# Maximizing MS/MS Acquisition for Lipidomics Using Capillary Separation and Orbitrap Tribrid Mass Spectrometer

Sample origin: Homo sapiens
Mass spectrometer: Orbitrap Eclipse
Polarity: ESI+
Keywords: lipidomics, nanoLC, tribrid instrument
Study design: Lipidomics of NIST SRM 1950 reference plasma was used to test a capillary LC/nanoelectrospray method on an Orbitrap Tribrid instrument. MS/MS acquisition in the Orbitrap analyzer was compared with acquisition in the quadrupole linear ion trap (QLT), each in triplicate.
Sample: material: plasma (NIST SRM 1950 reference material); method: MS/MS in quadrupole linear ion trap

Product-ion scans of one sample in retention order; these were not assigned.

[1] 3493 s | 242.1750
- big peaks [25-100%]: 85.9640	126.0800	158.0150	159.9330	175.9270	214.1710	215.9821
- mid-size peaks [5-25%]: 56.9630	85.0330	87.9940	113.0090	114.1420	129.8770	150.9840	153.9751	185.8861	223.9550	233.9640

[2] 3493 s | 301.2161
- big peaks [25-100%]: 54.9390	113.0671	126.0450	210.8271	214.9980	216.0850	241.9500	255.1610	260.1981	282.9830
- mid-size peaks [5-25%]: 71.0940	159.0961	173.2080	215.7700	227.1210	254.8300	259.8200	284.9910

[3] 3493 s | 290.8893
- big peaks [25-100%]: 59.0030	96.9430	100.9760	109.1031	121.0460	122.9870	145.0470	151.1940	154.8590	191.0790	197.0250	203.0130	217.0741	230.0050	231.0291	247.1061	272.9921	273.8781

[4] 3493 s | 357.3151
- big peaks [25-100%]: 73.0331	90.9880	287.0720
- mid-size peaks [5-25%]: 56.9250	74.9930	85.0910	92.0471	93.0671	94.9910	99.0700	114.9310	125.1471	250.1691	271.1251	284.9791	285.7840	313.0570	325.0461

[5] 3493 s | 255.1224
- big peaks [25-100%]: 54.8910	56.9701	69.0280	70.9311	83.1191	85.0560	95.0700	97.1150	98.9460	111.1240	114.0490	120.9830	142.0930	236.9250
- mid-size peaks [5-25%]: 135.0290	152.8271	159.0741	199.0910

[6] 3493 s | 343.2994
- big peaks [25-100%]: 73.0560	90.9510	105.0221	163.0090	201.9741	220.0380	326.9630
- mid-size peaks [5-25%]: 56.9380	71.0470	92.9840	99.0440	101.0001	111.0091	175.1240	190.9950	231.1050	285.1821	325.1471

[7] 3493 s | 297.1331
- big peaks [25-100%]: 72.9870	88.0100	90.9851	91.9651	99.0590	225.9970	227.0171	228.1240	229.9211	282.0230
- mid-size peaks [5-25%]: 70.9320	73.9751	85.0740	93.0100	182.0171	195.9870	224.9680	238.0581

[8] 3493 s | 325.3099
- big peaks [25-100%]: 57.0810	70.9600	83.0440	97.0920	111.0850	201.2061
- mid-size peaks [5-25%]: 68.9711	115.0810	123.0320	125.1331	137.0020	194.9760	254.7400	265.0500	279.0590	283.1221	293.3200	307.3340

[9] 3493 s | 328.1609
- big peaks [25-100%]: 99.0350
- mid-size peaks [5-25%]: 174.9290	222.0930	240.0320
- small peaks [0-5%]: 56.9981	177.0310	224.8140	226.0311	238.9930	311.0040

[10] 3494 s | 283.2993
- big peaks [25-100%]: 88.0311	142.0500
- mid-size peaks [5-25%]: 54.9170

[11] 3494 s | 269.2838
- big peaks [25-100%]: 54.9320	99.0100
- small peaks [0-5%]: 56.9411	68.9870	81.0820	83.0191	149.0791

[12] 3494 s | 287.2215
- big peaks [25-100%]: 69.0970	98.9720	111.1271
- mid-size peaks [5-25%]: 57.0280	62.8870	65.0190	113.0401	116.9320	124.9721	160.8780	162.0480	163.0950	171.9411	186.8530	218.0340	220.1360	227.1680	269.1870

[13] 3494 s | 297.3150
- big peaks [25-100%]: 54.9370	72.9460	91.0250	225.0950	227.0220
- mid-size peaks [5-25%]: 56.9341	69.0530	74.9380	81.0130	83.0460	93.0260	111.1000	138.9911	226.1250	229.0770	266.9490	281.0300	282.9480

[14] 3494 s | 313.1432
- big peaks [25-100%]: 57.0540	71.0751	81.0271	91.0161	92.1100	121.1380	139.1561	148.9391	203.0280	226.0701
- mid-size peaks [5-25%]: 55.9380	93.0040	97.0310	111.1271	149.9470	185.0900	225.1060	227.0250

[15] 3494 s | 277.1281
- big peaks [25-100%]: 56.9310	157.0360	235.1510
- mid-size peaks [5-25%]: 68.9590	109.0380	128.9551	133.0960	158.9821	160.9400	171.1591	177.1551	179.0840	183.1131	189.0561	217.1250	220.8940	221.2470	258.9700

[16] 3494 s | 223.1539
- big peaks [25-100%]: 149.0101
- mid-size peaks [5-25%]: 73.0141	75.0270	91.0660	93.1060	177.0260	208.9610
- small peaks [0-5%]: 92.1161	121.0321	210.9590

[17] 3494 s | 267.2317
- big peaks [25-100%]: 56.9790	69.0220	70.9250	80.9450	84.9130	94.9920	98.9891	123.0970	137.1420	230.8460	231.1921	249.0380
- mid-size peaks [5-25%]: 102.9270	105.0360	115.0631	148.9301	165.0561	244.0161

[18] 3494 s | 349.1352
- big peaks [25-100%]: 147.1110	349.1400
- mid-size peaks [5-25%]: 56.9470	83.0901	98.9960	119.1320	148.9421	227.2781	228.8391	255.1491	289.0800	331.1320
- small peaks [0-5%]: 58.9270	109.1031	120.0221	213.2550	302.8760	321.1940

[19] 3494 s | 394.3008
- big peaks [25-100%]: 56.9741	71.0301	85.0500	123.1180	142.9820	149.9380	151.0241	165.9581	187.1710	198.2241	200.8800	247.2660	270.8920	282.0951	334.0280	351.1040	366.2780	379.1960

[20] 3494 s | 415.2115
- big peaks [25-100%]: 72.9610	91.0140	119.0800	345.0000
- mid-size peaks [5-25%]: 69.9680	315.3230	397.4080
- small peaks [0-5%]: 86.0740	97.0870	202.1490	242.7980	257.0851	268.2610	311.0400	331.3730	386.7601	393.0650	397.0520

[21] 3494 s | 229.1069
- big peaks [25-100%]: 100.1100
- mid-size peaks [5-25%]: 54.9800	69.0070	87.9960	108.0210	114.1320	115.1040
- small peaks [0-5%]: 56.9890	70.9781	72.9461	95.0530	97.0500	101.0320	105.0410	150.9791

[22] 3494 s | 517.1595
- big peaks [25-100%]: 221.0190	224.9920	239.0590	355.0070
- mid-size peaks [5-25%]: 72.9951	91.0420	102.1300	149.1810	167.1540	226.9400	229.0680	294.1400	295.8331	298.8281	368.2530	422.1020	463.3850	499.1760

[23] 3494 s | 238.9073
- big peaks [25-100%]: 44.9201	73.0020	89.0150	91.0380	104.9971	221.0520
- mid-size peaks [5-25%]: 56.9661	58.9600	81.0080	95.0391	109.1071	123.0310	133.0730	150.9971	163.0981	165.0080	197.1871	216.1210

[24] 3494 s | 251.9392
- big peaks [25-100%]: 56.9920	58.9190	59.9581	98.9040	101.1190	148.9680	196.0560	208.2170	223.7911	224.1940	229.1200	234.9640
- mid-size peaks [5-25%]: 87.0861	89.0780	96.0510	163.9460	193.0991	234.1261

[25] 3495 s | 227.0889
- big peaks [25-100%]: 54.9821	83.1161
- mid-size peaks [5-25%]: 72.9861
- small peaks [0-5%]: 56.9980	69.0270	84.8700	95.0990	109.0830

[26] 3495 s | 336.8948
- big peaks [25-100%]: 58.9080	86.9930	97.0021	100.1061	119.9660	129.0101	132.8261	204.8610	235.1201	238.8951	244.1610	249.1650	276.9650	279.6971	291.0060	309.0370	309.8161	326.0260

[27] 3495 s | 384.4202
- big peaks [25-100%]: 56.9580	59.0880
- mid-size peaks [5-25%]: 82.9620	85.1091	87.0090	94.9570	100.1111	101.0570	102.0151	127.9930	166.1620	176.9790	238.9520	246.9531	325.2590	338.1040	367.0910	375.1060

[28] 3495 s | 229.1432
- big peaks [25-100%]: 100.1180	108.0510
- mid-size peaks [5-25%]: 54.9141	56.9381	68.9581	73.0711	83.0350	88.0810	95.0880	97.0491	105.0721	114.0881	115.0231	123.0551	150.9031	183.0240
- small peaks [0-5%]: 101.0161	109.0030

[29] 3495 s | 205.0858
- big peaks [25-100%]: 54.9520	86.0620	88.0640	100.1050	108.0350	148.8240	150.0230	159.9461	188.0650
- mid-size peaks [5-25%]: 56.9110	101.0690	104.9280	119.0021	145.9110	163.9741	164.9941	168.0130	178.0290

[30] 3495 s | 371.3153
- big peaks [25-100%]: 73.0160	91.0420	111.0851	128.9731	284.9800	286.9860	355.1210	357.0340
- mid-size peaks [5-25%]: 74.0050	93.0710	100.9590	111.9590	146.9630	148.9941	270.8380	271.2151	286.1050	301.0150

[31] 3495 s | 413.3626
- big peaks [25-100%]: 56.9600	110.9810	115.0010	129.0770	171.0001	188.8641	268.2491	301.0600	316.8020	337.2400	366.9011
- mid-size peaks [5-25%]: 83.0500	100.0330	147.1950	165.8400	238.8570	331.9541	395.2500

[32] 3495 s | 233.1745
- big peaks [25-100%]: 56.9790	58.9620	84.8730	95.1000	100.9721	111.0020	130.9520	133.1431	145.0370	149.0621	159.0950	163.0170	173.1090	177.0270	186.9671	191.0811	215.0440	219.1200

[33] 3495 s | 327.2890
- big peaks [25-100%]: 99.0030	233.0771
- mid-size peaks [5-25%]: 57.0141	66.9911	85.0890	95.0811	153.0790	174.9441	229.0340	250.9051	309.1131
- small peaks [0-5%]: 69.0410	112.9970	171.0941	184.0750	215.0660	226.9901	228.1351

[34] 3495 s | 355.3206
- big peaks [25-100%]: 73.0340	91.0571	285.0120
- mid-size peaks [5-25%]: 268.9531
- small peaks [0-5%]: 57.0301	66.9071	75.0340	95.0190	101.0700	199.1491	337.0980

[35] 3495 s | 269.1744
- big peaks [25-100%]: 99.0021
- mid-size peaks [5-25%]: 57.0210	69.0340	82.9940	97.0471
- small peaks [0-5%]: 71.0250	81.1100	85.1190	95.0561	109.0870	111.1120	125.0471

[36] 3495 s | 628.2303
- big peaks [25-100%]: 151.0041	221.0240	222.1010	223.0140	224.8570	225.8970	226.9610	239.0930	241.0360	295.1600	297.0010	297.3430	301.0110	301.6780	355.0121	370.9230	371.3770	371.9950

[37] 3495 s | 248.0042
- big peaks [25-100%]: 42.9571	54.9171	56.9920	58.9660	86.1100	101.1250	116.9781	120.9510	122.0891	127.9930	156.9141	163.8701	165.9541	177.0680	190.0730	204.2120	225.1810	230.0340

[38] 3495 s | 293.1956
- big peaks [25-100%]: 225.0650
- mid-size peaks [5-25%]: 73.0641	91.0680	227.0011
- small peaks [0-5%]: 228.9880

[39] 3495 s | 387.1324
- big peaks [25-100%]: 222.9890	225.0240	226.9870	239.0240	240.1270	300.8831
- mid-size peaks [5-25%]: 73.0091	91.0431	149.0450	151.0700	167.0941	221.1531	226.0980	228.0460	240.7470	241.0690	297.2711	299.0090

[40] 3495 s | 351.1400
- big peaks [25-100%]: 101.1390	228.0180
- mid-size peaks [5-25%]: 57.0321	81.0201	83.0200	89.0821	151.0760	162.9870	165.1210	173.0980	217.9990	227.0630	239.2821	258.8590	261.3170	315.0920	323.1430	333.3091

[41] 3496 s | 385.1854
- big peaks [25-100%]: 91.0411	219.0510	221.0260	222.0850	225.0820	225.9980	239.0161	239.9861	244.9330	263.0081	300.0730
- mid-size peaks [5-25%]: 72.9890	99.0610	148.9790	150.0460	167.0100	167.8940	296.0700

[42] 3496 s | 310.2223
- big peaks [25-100%]: 58.9040	101.0001
- mid-size peaks [5-25%]: 56.9200	68.9291	98.0870	106.9480	108.8930	117.0720	151.1521	152.9950	168.9790	223.1961	251.2050	265.0540	267.0670	275.2631	291.9120	293.0511

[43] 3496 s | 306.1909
- big peaks [25-100%]: 56.9670	58.9960	99.0250	121.0461	135.0611	151.0321	212.9600	289.1281
- mid-size peaks [5-25%]: 68.9531	71.0810	81.0870	97.1161	109.0770	164.9950	185.0020	216.9120	251.1580	279.0000

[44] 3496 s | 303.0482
- big peaks [25-100%]: 68.9370	111.0841
- mid-size peaks [5-25%]: 54.9750	73.0570	81.0521	99.0511	113.0310	199.2570	215.1771	244.9631	257.9831
- small peaks [0-5%]: 87.9851	143.0731	225.1750	243.8280	269.0461	275.9840	287.2910

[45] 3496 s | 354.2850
- big peaks [25-100%]: 58.9770	87.0130
- mid-size peaks [5-25%]: 56.9200	71.0401	73.0820	81.9750	85.0350	87.9630	98.9370	100.9950	117.0961	210.2540	225.2670	228.1521	258.8590	270.1030	298.0911	336.1740

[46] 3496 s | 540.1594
- big peaks [25-100%]: 210.1650	222.9250	225.0490	301.0590	301.3700	302.1230
- mid-size peaks [5-25%]: 106.0600	169.0640	299.1631	299.8191	346.1720	349.1421	356.1951	356.8510	360.3510	441.0800	493.9791	525.1880

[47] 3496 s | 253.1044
- big peaks [25-100%]: 56.9400	95.0070	99.0201	140.9290	179.1230	197.1370
- mid-size peaks [5-25%]: 58.9561	69.0550	81.1131	85.1060	97.0630	109.1400	123.1061	137.0690	150.9530	193.0701	209.1971	228.7731

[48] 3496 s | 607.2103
- big peaks [25-100%]: 91.0620	148.9750	221.0880	222.0271	224.8630	225.1660	226.0330	227.0401	239.1571	239.9970	240.8700	299.0531	299.7780	449.2711
- mid-size peaks [5-25%]: 332.0760	406.4700	483.1320	484.4791

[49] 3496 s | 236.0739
- big peaks [25-100%]: 57.0801	57.9730	95.0340	104.0620	140.9220	180.1230	218.9760
- mid-size peaks [5-25%]: 42.9220	55.9140	59.0371	70.8841	89.0610	102.0000	105.0700	133.1050	134.8970	159.0680	179.1290

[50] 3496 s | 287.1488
- big peaks [25-100%]: 99.1120	111.1280	161.8600
- mid-size peaks [5-25%]: 55.0000	56.9491	62.9530	69.0520	71.0580	72.9930	137.1530	161.0460	163.0190	215.0151	217.9780	245.0181	246.0491	269.2190	270.9460

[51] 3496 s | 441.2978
- big peaks [25-100%]: 99.0490	352.0620
- small peaks [0-5%]: 181.1100	412.9920

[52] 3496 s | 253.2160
- big peaks [25-100%]: 57.0010	95.0770	98.9550	123.0841	140.9740	179.0941	197.0990	228.7440
- mid-size peaks [5-25%]: 54.9570	69.0300	81.0110	84.9660	97.1150	107.1250	108.9920	151.0830	225.1100	234.9880

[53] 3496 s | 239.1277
- big peaks [25-100%]: 56.9381	72.9410	89.0660	91.0291	105.0240	221.0900
- mid-size peaks [5-25%]: 58.9610	70.9220	81.0461	83.0890	95.1011	97.0470	109.0400	113.0980	119.0410	148.9790	151.1551	163.0601

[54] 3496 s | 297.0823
- big peaks [25-100%]: 56.9601	87.0150	226.0940	227.0260	228.0760
- mid-size peaks [5-25%]: 55.9410	69.0181	70.9341	72.9670	74.0570	90.9911	92.0961	92.9601	98.9540	163.0591	193.8610	282.1530	284.0481

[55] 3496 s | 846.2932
- big peaks [25-100%]: 167.0840	221.0040	225.2180	295.1380	299.1631	337.2370	369.0920	663.8920	692.0630	766.1180
- mid-size peaks [5-25%]: 239.0570	277.2600	513.1240	566.2101	645.4520	668.0680	701.1240	705.8401

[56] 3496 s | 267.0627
- big peaks [25-100%]: 56.9490	84.9470	95.0410	97.0631	98.9320	151.0410	244.0100	249.0860
- mid-size peaks [5-25%]: 69.0090	70.9530	81.0770	93.0840	130.9781	137.0441	148.8940	184.9610	225.9610	231.0980

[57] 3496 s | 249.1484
- big peaks [25-100%]: 56.9661	118.1021	161.0380	193.0650	231.0730
- mid-size peaks [5-25%]: 55.0310	58.9130	85.9541	95.1200	120.8960	123.1570	133.0061	136.9770	147.1120	160.1160	175.0281	189.1860	203.0821

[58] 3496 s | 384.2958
- big peaks [25-100%]: 56.9920	59.0301	70.9850	282.0890
- mid-size peaks [5-25%]: 87.9941	99.8770	117.1071	143.0390	175.0550	190.8951	216.8000	222.1701	239.2340	311.1920	325.1070	337.7910	366.2211	367.1640

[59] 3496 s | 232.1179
- big peaks [25-100%]: 54.9640	99.0750	105.0791	204.0630
- mid-size peaks [5-25%]: 73.0001	90.9750	95.0630	97.0900	100.1060	174.0811	176.1690	177.1681	187.0240	202.0140	206.0230	214.0650	222.0110	229.9951

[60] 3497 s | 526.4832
- big peaks [25-100%]: 100.0321
- mid-size peaks [5-25%]: 102.0311	166.0070	210.8901	257.1790	277.1270	294.7000	297.8550	327.8060	339.1470	361.8400	364.9720	385.7180	388.8790	429.0110	455.7250	459.4780	517.2420

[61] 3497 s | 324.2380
- big peaks [25-100%]: 58.9851	87.0950	96.9891	100.9000	112.9370	163.9561	239.8701	282.0400	307.1700
- mid-size peaks [5-25%]: 70.9131	98.9750	101.9670	195.1970	222.0861	237.1511	254.8560	305.8500	306.2080

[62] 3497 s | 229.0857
- big peaks [25-100%]: 100.0561
- mid-size peaks [5-25%]: 54.9791	69.0160	88.0151	108.0500	114.0820	115.0530	142.0740	151.0260
- small peaks [0-5%]: 56.9700	70.1040	73.0150	95.0300	96.9681	109.0661	123.0791	129.0480

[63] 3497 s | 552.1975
- big peaks [25-100%]: 221.0430	223.0970	225.0450	227.0320	238.9780	239.9910	241.0770	297.1140	298.9390	301.0270	371.1680
- mid-size peaks [5-25%]: 149.0630	167.0730	221.9581	295.0710	355.0431	357.0660	370.0490

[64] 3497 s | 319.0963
- big peaks [25-100%]: 98.9940	121.0340	224.9730
- mid-size peaks [5-25%]: 70.9400	74.9750	84.9251	88.9310	94.9880	107.1110	109.1180	113.0830	114.1301	123.1240	148.8630	217.1060	219.0870	259.0720	300.8840

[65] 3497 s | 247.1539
- big peaks [25-100%]: 224.0641
- mid-size peaks [5-25%]: 59.0151	68.9710	114.9540	116.0720	140.0541	145.0560	147.0070	149.1850	159.0280	162.9740	173.0250	177.1460	187.0691	189.1911	218.9410	228.9140	229.2880

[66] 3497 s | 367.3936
- big peaks [25-100%]: 226.0090	243.9690
- mid-size peaks [5-25%]: 56.9880	58.9521	84.9630
- small peaks [0-5%]: 71.0410	111.0881	117.1460	121.0371	149.0511	243.0620	261.1360	285.2630

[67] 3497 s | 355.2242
- big peaks [25-100%]: 73.0510	91.0260	284.9521
- mid-size peaks [5-25%]: 268.7680	269.1350
- small peaks [0-5%]: 57.0130	66.9820	74.9530	87.0270	113.0450	266.9690	302.8741	337.1731

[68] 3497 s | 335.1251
- big peaks [25-100%]: 85.0441	148.9810
- mid-size peaks [5-25%]: 56.9071	71.0751	84.0990	87.0040	88.9370	109.1391	120.9231	136.9530	154.8931	175.1270	205.8451	224.0480	241.0711	253.9471	288.2090	317.1790

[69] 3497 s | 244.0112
- big peaks [25-100%]: 69.0510	115.1050	161.9440	218.0360
- mid-size peaks [5-25%]: 54.9660	57.9910	97.0241	99.1180	113.9260	131.9321	134.0271	143.9421	159.9281	162.9470	163.9500	171.9740	215.8660	222.9250

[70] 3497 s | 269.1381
- big peaks [25-100%]: 54.9240	98.9880	100.0830
- mid-size peaks [5-25%]: 55.9270	57.0050	71.0181	158.0780	228.1051
- small peaks [0-5%]: 57.9490	81.0950	82.0181	107.0550	140.1640	197.1740	207.8271	212.0210	214.1660	253.0080

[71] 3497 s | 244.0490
- big peaks [25-100%]: 55.0230	83.1060	159.9510	216.1180
- mid-size peaks [5-25%]: 72.9641	84.9491	102.9520	112.0070	129.9061	132.0341	157.9650	161.9940	169.9440	177.9210	213.9881	226.1380	234.0060
- small peaks [0-5%]: 115.9911

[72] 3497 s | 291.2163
- big peaks [25-100%]: 56.9761	58.9370	273.0721
- mid-size peaks [5-25%]: 59.9050	71.0231	95.0571	105.0161	107.1170	109.1110	115.0890	117.0190	121.0510	175.0491	178.9281	197.0561	231.2891	245.0850	254.9921

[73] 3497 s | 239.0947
- big peaks [25-100%]: 56.9140	72.0180	72.9380	82.9810	91.0030	155.9811	158.0551	214.0411	222.1540
- mid-size peaks [5-25%]: 46.0580	74.0320	86.0940	94.9190	98.9771	106.0320	126.0490	133.1630	135.1071

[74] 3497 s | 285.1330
- big peaks [25-100%]: 98.9600	141.9520	143.0220	144.0990	159.9081	169.9330	216.0070	268.9820
- mid-size peaks [5-25%]: 54.9350	56.9330	62.9201	84.9670	89.0800	160.8681	188.0681	214.0680	233.9710	243.9400
